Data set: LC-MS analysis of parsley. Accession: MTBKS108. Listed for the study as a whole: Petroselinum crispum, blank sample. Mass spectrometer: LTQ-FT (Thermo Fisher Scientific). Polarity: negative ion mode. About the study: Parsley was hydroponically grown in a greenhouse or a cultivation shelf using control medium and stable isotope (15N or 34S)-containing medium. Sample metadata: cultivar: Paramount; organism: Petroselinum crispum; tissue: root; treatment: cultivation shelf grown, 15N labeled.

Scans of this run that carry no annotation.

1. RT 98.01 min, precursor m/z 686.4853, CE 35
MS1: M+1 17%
255.3083 27
256.2918 11
279.2904 100
280.3492 43
415.1887 8
423.4024 11
559.6315 6
602.3854 5
659.5386 4
668.4968 20
669.4431 6
671.2540 4
683.2897 5

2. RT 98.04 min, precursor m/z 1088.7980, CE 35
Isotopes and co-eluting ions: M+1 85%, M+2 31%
505.4073 5
542.1962 7
701.6072 23
732.5430 20
759.5385 25
760.6254 13
791.6266 15
1024.3083 15
1043.8062 22
1044.6101 100
1052.7278 8

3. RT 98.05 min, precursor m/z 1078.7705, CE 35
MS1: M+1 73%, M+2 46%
351.9445 6
748.3293 6
749.5580 52
750.5341 100
934.3899 5
1034.4960 8

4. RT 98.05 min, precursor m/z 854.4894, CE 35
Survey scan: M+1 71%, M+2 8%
524.1292 4
525.0272 6
746.1031 6
757.0270 4
759.1693 7
801.4991 5
808.4298 20
809.5375 100
818.5062 5

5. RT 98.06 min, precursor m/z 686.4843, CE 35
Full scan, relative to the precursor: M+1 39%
255.3186 33
256.3118 6
279.2697 100
280.3092 42
423.3065 21
424.3578 13
432.6865 4
582.6494 8
625.3038 5
650.4614 4
668.5051 18
669.5605 10
671.7448 6

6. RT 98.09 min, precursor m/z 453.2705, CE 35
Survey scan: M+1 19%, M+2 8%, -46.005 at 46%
407.3913 9
408.3386 100
436.0000 8

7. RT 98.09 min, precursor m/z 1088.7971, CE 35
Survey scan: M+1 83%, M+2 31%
713.8708 15
758.5529 47
759.6497 16
760.6087 9
790.9857 12
860.1559 4
890.5641 22
920.3690 12
1015.0745 28
1044.6062 100
1053.0472 6
1072.1519 63

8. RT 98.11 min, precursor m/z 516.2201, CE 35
169.0768 19
327.6630 6
336.0202 5
339.1768 15
358.3772 4
392.1335 20
396.2139 10
403.7849 16
422.4418 6
431.1969 4
441.8356 6
455.1187 18
470.1970 100
471.4897 17
472.1667 21
486.7202 9
487.6745 11
495.3762 8
498.0142 25
502.2474 8
511.2521 6

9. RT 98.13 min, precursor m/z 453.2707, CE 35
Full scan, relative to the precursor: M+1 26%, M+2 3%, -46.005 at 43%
407.3399 8
408.3538 100

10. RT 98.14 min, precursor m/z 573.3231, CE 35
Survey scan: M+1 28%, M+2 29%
443.2496 5
519.5197 100
529.0807 28
555.4066 8

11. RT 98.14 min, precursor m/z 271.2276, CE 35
198.8774 5
208.9793 9
225.2041 100
227.0319 39
228.0131 6
253.0959 45
255.1360 4

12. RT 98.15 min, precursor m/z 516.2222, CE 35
267.2589 9
345.2926 6
362.1848 10
431.9153 10
455.6735 10
470.2135 100
472.3354 18
477.2526 7
489.4645 8
497.5932 51
499.4483 7

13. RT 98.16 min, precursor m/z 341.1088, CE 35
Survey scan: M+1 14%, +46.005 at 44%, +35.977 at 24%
112.9168 19
118.9031 25
130.9507 5
142.9120 14
148.8749 5
160.9730 19
178.9822 67
183.0466 11
184.0797 7
185.0302 13
198.9999 8
220.9443 5
273.0436 5
285.1215 14
295.2042 15
297.2759 21
298.1698 7
305.2620 8
313.3166 6
322.2579 30
323.2916 100
325.1307 25

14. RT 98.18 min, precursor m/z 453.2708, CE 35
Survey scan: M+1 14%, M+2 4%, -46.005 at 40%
407.4157 100
435.1020 5

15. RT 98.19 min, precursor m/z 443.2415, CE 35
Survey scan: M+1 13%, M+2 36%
144.9125 7
219.0658 14
255.0103 10
293.0646 9
313.3635 8
337.2218 20
353.1130 14
355.3126 10
357.2448 11
371.3837 24
381.2863 20
387.3756 100
388.4170 10
390.4505 8
397.2829 28
399.2174 34
407.4023 38
413.3769 8
414.7027 15
415.4906 19
425.2687 76
441.0909 15

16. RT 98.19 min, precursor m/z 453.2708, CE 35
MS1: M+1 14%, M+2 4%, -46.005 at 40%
408.3696 100

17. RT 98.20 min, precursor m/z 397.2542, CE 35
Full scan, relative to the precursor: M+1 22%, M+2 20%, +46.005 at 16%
195.1482 7
211.0756 10
213.1316 7
236.7582 16
245.1236 6
261.1059 6
295.1456 11
295.8982 21
311.2244 8
313.0846 5
323.6619 6
335.1004 8
337.3260 5
339.2666 6
340.3733 7
351.3385 25
353.1414 73
355.0655 15
359.3685 5
361.2383 18
369.3598 11
379.3847 100

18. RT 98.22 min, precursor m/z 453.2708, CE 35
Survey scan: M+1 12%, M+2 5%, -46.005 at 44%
407.3569 100
435.0935 4

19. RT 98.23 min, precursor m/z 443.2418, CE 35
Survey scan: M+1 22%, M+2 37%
232.9985 10
235.0563 11
259.1397 8
293.0223 12
335.4064 12
337.4040 10
343.3420 10
353.3046 41
355.1534 15
359.3987 12
381.3745 21
383.2860 19
387.4041 100
389.4103 29
397.0579 22
398.3538 13
399.3558 55
401.4481 12
407.3166 34
415.3110 9
423.4741 16
425.2278 67

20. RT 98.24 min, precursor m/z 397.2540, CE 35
140.8576 6
195.0986 4
207.0403 7
215.1851 7
225.1565 7
248.9624 9
257.1299 4
276.9820 6
279.2301 5
311.3045 5
313.3211 22
323.3716 7
325.3930 38
335.2283 20
339.2236 10
343.3572 100
351.2975 13
367.0905 4
369.1697 6
375.3633 9
377.0784 6
380.4058 10

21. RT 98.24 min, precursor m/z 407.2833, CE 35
389.3457 100

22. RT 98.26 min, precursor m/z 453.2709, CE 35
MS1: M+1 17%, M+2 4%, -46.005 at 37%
407.3466 100
435.0186 5

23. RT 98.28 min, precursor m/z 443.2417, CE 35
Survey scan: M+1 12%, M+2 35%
151.1113 10
179.1658 9
237.2899 8
239.1388 5
271.1266 5
306.2505 8
315.7254 9
331.3115 8
335.2183 12
343.1983 9
345.1660 8
353.2571 16
355.1454 19
387.4300 100
392.9575 6
397.2427 25
399.3242 47
407.3578 39
415.3192 8
425.2678 79
427.1986 15
435.3660 10

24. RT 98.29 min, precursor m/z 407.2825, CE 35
389.3889 100

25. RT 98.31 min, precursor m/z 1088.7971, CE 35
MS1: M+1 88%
458.9814 9
476.3255 9
495.5632 5
517.5872 10
730.7051 8
740.6636 13
758.3691 59
776.2917 5
788.6167 5
789.3959 16
835.6437 16
980.8457 13
1042.3311 49
1043.1573 100
1043.9413 50
1071.3448 7
1072.4319 14
1080.8726 15
1085.2014 4

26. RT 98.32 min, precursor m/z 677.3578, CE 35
393.3069 8
401.4925 8
405.3231 8
413.1669 9
419.2095 8
421.3099 15
439.4222 100
447.3998 9
465.4980 51
481.4979 20
483.4565 8
513.4597 10
519.5151 15
591.3284 8
615.3359 36
616.0255 13
631.2077 47
633.4546 76
649.2081 12
654.2884 14
658.6706 8
659.5847 16

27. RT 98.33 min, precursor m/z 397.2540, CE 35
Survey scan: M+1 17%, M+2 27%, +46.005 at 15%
183.8496 10
191.2430 7
215.0305 9
252.8759 6
279.2057 9
325.3740 46
335.2626 12
351.2381 6
353.4378 50
354.2317 27
356.2885 9
361.0947 17
363.0779 4
367.4228 10
368.3189 7
370.3052 5
375.3659 9
377.2421 25
379.1404 100
380.0850 10

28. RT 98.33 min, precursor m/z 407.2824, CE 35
389.3352 100

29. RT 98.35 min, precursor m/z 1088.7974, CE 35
428.3458 5
477.3333 5
713.7614 10
741.6495 8
759.5059 32
776.5421 8
837.5726 6
981.7261 4
1043.6211 100
1071.5880 10

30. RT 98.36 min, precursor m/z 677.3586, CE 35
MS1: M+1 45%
285.1612 12
313.2533 14
327.0994 16
381.2062 11
395.4296 16
397.2856 8
421.2220 14
427.3781 10
430.3905 8
439.3869 93
465.5098 28
469.4210 14
481.2174 43
483.3194 13
508.1895 18
519.7540 17
607.8582 9
615.5732 20
631.4798 21
633.4610 100
637.7488 10
659.3047 64

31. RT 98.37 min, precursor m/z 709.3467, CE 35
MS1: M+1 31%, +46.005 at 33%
279.1899 18
335.2683 16
379.2682 21
405.0963 19
454.2520 16
455.9946 11
515.0231 25
523.3708 11
540.8193 10
555.4147 28
617.4929 10
621.6484 19
625.6282 13
637.4003 12
647.5261 11
653.4583 18
655.5449 26
656.8141 16
664.8704 15
665.5160 61
688.8651 12
691.2112 100

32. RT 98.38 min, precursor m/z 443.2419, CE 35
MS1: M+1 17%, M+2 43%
177.0053 6
239.0389 5
241.1743 8
255.2076 6
281.3146 6
327.1730 4
331.1362 4
339.3394 4
353.2292 8
355.1640 12
381.0968 100
383.3287 10
387.2757 9
388.3949 14
399.4352 8
400.3808 19
401.4272 25
409.3278 7
417.3151 7
427.1282 25
427.9120 11
429.3907 4

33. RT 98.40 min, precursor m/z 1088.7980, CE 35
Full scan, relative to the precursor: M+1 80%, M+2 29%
504.5906 5
536.4964 6
546.4280 5
713.6045 9
758.4859 37
759.3352 21
836.2631 6
956.5710 14
1042.4451 5
1043.4990 100
1071.8110 8

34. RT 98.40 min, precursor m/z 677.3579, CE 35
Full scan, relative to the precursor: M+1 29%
269.1996 9
283.1632 11
313.1433 13
327.1492 18
349.1565 13
395.3711 26
421.2881 8
427.4661 18
439.3359 61
445.3323 9
463.4761 13
465.3237 29
479.2937 8
481.2832 27
483.1932 21
533.9625 8
591.4375 11
614.3661 9
615.4575 14
631.0896 9
633.4130 100
659.3650 35

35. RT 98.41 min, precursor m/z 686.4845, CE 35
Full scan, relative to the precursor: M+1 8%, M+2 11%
255.2662 41
279.2420 100
280.3509 52
343.2288 5
423.3524 25
424.3151 7
475.0637 5
668.3369 12
669.4022 8
670.3276 4

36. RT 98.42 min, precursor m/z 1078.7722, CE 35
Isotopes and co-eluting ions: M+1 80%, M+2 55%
748.5881 11
749.5350 25
750.6557 100
1075.8989 4

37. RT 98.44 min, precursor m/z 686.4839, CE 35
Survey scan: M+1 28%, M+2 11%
255.3094 42
279.2853 100
280.2595 32
415.3236 4
423.2209 13
462.8281 5
625.4560 9
668.2923 14

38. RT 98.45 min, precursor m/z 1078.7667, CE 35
748.5820 21
749.4606 51
750.6029 100
1051.3740 7

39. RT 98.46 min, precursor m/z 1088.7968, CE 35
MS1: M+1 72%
759.5204 22
760.3785 9
1043.5366 4
1044.7373 100
1058.0759 6
1073.1327 6
1073.8215 17

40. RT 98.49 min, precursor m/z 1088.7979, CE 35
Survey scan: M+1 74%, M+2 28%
714.5923 9
758.8517 6
759.6105 23
760.6104 33
790.7590 5
892.5447 4
1042.4851 17
1043.7000 100
1044.8142 62
1061.3733 4
1063.4810 5
1072.5375 6
1073.6116 8

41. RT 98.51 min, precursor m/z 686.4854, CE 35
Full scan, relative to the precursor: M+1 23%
256.2194 12
279.2930 100
280.2488 58
355.9702 6
398.4486 5
405.2223 4
415.1754 7
423.4175 12
424.4096 7
447.4553 4
511.8552 5
602.4058 5
625.2208 9
626.3779 6
640.5090 14
642.2712 12
653.9394 7
667.8013 13
668.4626 56
669.5185 15

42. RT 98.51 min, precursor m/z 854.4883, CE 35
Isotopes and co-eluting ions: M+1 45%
478.2902 13
479.3121 8
524.1003 24
525.2655 9
758.5727 7
759.6194 8
808.4461 87
809.4405 100

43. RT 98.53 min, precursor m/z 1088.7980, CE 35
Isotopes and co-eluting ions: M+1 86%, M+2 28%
608.7704 5
713.2615 10
713.9410 8
714.8184 13
742.6294 8
758.8987 11
759.6337 10
787.7970 5
790.7977 5
975.9762 14
1000.8680 5
1043.9043 51
1044.7148 100
1072.7021 9
1079.6921 8

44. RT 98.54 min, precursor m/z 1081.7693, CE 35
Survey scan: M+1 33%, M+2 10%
749.0037 9
749.6575 24
750.6118 40
751.6062 100

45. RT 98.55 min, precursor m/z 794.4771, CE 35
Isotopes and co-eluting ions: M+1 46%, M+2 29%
731.0423 12
748.5986 18
749.6169 100
777.2982 5

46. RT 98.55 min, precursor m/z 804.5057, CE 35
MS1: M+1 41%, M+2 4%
759.3526 20
760.5021 100
788.5209 9

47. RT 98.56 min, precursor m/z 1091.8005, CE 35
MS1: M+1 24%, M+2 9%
415.0332 5
538.5831 8
729.6290 11
750.8181 20
760.0931 11
760.8669 5
859.8688 54
980.9060 7
998.5330 12
1007.3081 34
1044.7128 85
1045.6277 100
1048.2983 11
1071.7468 5
1072.3738 22
1073.6049 32
1085.2701 16

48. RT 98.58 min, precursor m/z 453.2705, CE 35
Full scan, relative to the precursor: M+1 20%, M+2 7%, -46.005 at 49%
408.4709 100

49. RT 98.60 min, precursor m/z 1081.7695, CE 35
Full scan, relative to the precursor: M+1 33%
748.5452 11
749.5897 16
750.5369 100
751.6018 65
773.6475 5
790.3532 5
1057.1763 6
1061.8530 4

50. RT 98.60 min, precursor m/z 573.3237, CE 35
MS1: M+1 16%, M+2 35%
443.1091 8
519.4601 100
529.1453 56
555.0106 6

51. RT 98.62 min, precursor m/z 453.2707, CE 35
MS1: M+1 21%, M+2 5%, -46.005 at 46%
407.3500 100
435.0528 5

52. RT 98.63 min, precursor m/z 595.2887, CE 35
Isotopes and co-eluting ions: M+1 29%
223.0326 18
241.0522 30
259.1557 5
279.3251 20
315.0931 100
333.1288 8
405.4436 5
418.2184 5
491.0889 5
527.2503 5
531.1907 12
541.2672 8
549.5374 6
550.1414 10
551.2574 17
551.9591 8
552.7279 7
563.2660 5
577.3769 44
578.4453 14
579.6537 5
591.1706 4

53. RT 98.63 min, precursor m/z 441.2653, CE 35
211.0535 10
275.2147 9
277.1371 43
292.9803 15
326.9735 9
332.3326 11
353.6770 27
355.2719 13
371.3365 24
372.2669 19
373.3419 13
384.8270 15
387.4330 72
388.8960 53
396.7458 17
399.3434 87
407.4379 30
423.3495 15
424.2888 13
425.2586 100
434.6674 11
436.4716 11

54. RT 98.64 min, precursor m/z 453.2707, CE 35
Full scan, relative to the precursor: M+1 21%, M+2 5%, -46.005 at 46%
408.2632 100
436.0594 5

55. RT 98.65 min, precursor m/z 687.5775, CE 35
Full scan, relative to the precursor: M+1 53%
256.2717 4
279.2747 12
415.1942 6
415.9068 5
417.7321 6
425.3292 5
599.4481 5
641.6643 100
643.2225 5
644.3602 5
654.2435 6
669.3908 22
670.5787 8
672.2596 5

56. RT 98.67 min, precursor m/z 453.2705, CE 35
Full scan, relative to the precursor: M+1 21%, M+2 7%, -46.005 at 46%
407.3789 100
435.0294 5

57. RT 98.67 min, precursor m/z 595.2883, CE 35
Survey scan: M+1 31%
223.0185 21
240.9809 41
279.2562 27
315.1418 100
333.1851 12
411.4485 5
415.1702 6
433.4650 5
494.4952 5
527.2164 11
531.0346 14
536.5214 4
541.2302 10
548.7905 5
549.6445 10
551.5851 6
561.5568 6
577.0049 18
577.9058 12
578.7490 4

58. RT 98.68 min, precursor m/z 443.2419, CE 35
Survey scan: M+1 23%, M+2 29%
154.8267 15
235.0695 9
243.0211 19
246.7338 11
267.1794 9
283.2823 10
293.0156 23
313.3176 8
337.3641 16
353.2476 45
379.0014 9
381.4140 10
387.4578 100
389.4210 37
397.2684 72
399.3522 58
404.1190 10
407.3579 53
415.4048 32
424.2647 21
425.2337 60
438.3472 29

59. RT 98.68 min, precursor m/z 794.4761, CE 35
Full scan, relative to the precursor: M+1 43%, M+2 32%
731.1337 31
748.7343 12
749.6806 100

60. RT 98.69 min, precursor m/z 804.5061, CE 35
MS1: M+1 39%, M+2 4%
714.5123 4
758.7150 7
759.6417 46
760.5456 100
778.6507 4
788.7083 5

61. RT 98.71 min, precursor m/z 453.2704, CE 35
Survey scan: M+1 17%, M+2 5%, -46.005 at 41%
407.3534 100

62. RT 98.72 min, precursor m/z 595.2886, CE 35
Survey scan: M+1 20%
222.9723 23
241.0998 47
279.2929 51
299.1926 5
301.1692 4
315.1474 100
333.1606 24
437.5116 6
475.2855 6
523.3720 9
527.3907 10
531.3261 5
535.5839 8
548.6400 12
549.4673 5
551.3522 33
577.4987 47
578.7903 9

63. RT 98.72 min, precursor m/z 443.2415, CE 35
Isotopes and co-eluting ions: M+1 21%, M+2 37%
170.9542 9
193.2054 7
233.0435 9
246.8292 7
259.2170 13
283.1263 13
288.2313 5
293.0586 15
307.2086 6
353.3572 23
355.3059 11
357.2969 19
383.4676 6
387.3744 79
397.3972 17
399.3571 78
407.6936 8
415.3405 5
420.7717 15
425.2109 100
426.1505 9
437.3445 5
